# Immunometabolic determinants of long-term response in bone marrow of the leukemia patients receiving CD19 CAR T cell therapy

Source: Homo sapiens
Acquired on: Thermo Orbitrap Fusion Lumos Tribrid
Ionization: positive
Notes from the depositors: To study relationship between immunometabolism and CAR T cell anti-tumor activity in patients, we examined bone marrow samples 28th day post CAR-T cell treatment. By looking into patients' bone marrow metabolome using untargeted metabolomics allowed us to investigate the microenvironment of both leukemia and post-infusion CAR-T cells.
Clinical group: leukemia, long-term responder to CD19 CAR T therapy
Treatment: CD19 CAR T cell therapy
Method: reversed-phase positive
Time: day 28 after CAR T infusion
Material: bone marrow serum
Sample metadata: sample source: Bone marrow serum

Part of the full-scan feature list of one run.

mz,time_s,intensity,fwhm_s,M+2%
1053.4922,453,2.0e6,3,-
1183.6907,453,2.0e6,3,-
834.8240,453,1.9e6,2,-
1184.3088,453,1.9e6,2,-
1235.2096,453,1.8e6,3,-
1176.4314,453,1.8e6,3,-
1052.3936,453,1.8e6,3,-
1072.7441,453,1.7e6,4,-
1169.3099,453,1.2e6,3,-
1387.9390,453,4.7e6,2,-
972.1642,453,4.1e6,3,-
972.0637,453,3.7e6,2,-
1199.1994,453,2.3e6,4,-
1184.0694,453,1.5e6,3,-
1212.9455,453,1.2e6,3,-
1352.9217,453,1.0e6,3,-
1080.6259,454,4.1e6,3,-
1198.6953,454,3.3e6,4,-
1183.8156,454,3.1e6,4,-
1387.8013,454,2.3e6,2,-
1079.6253,454,1.7e6,3,-
1052.1694,454,1.7e6,4,-
1220.3266,454,1.3e6,3,-
126.1364,454,9.2e5,14,-
186.2218,456,6.0e5,6,-
298.1000,456,1.9e6,2,-
311.1653,456,9.8e5,19,-
145.0352,456,8.0e5,14,-
137.9873,457,7.8e5,19,-
154.9902,457,6.5e5,7,-
111.0202,458,1.3e6,23,-
167.9770,458,8.8e5,14,-
100.5099,458,7.0e5,7,-
195.1380,459,9.3e5,8,-
164.9939,459,5.9e5,7,-
239.1490,459,5.9e5,6,-
331.2170,460,1.5e6,3,-
278.1387,461,6.6e5,3,-
100.0111,461,5.9e5,5,-
123.0403,461,5.7e5,7,-
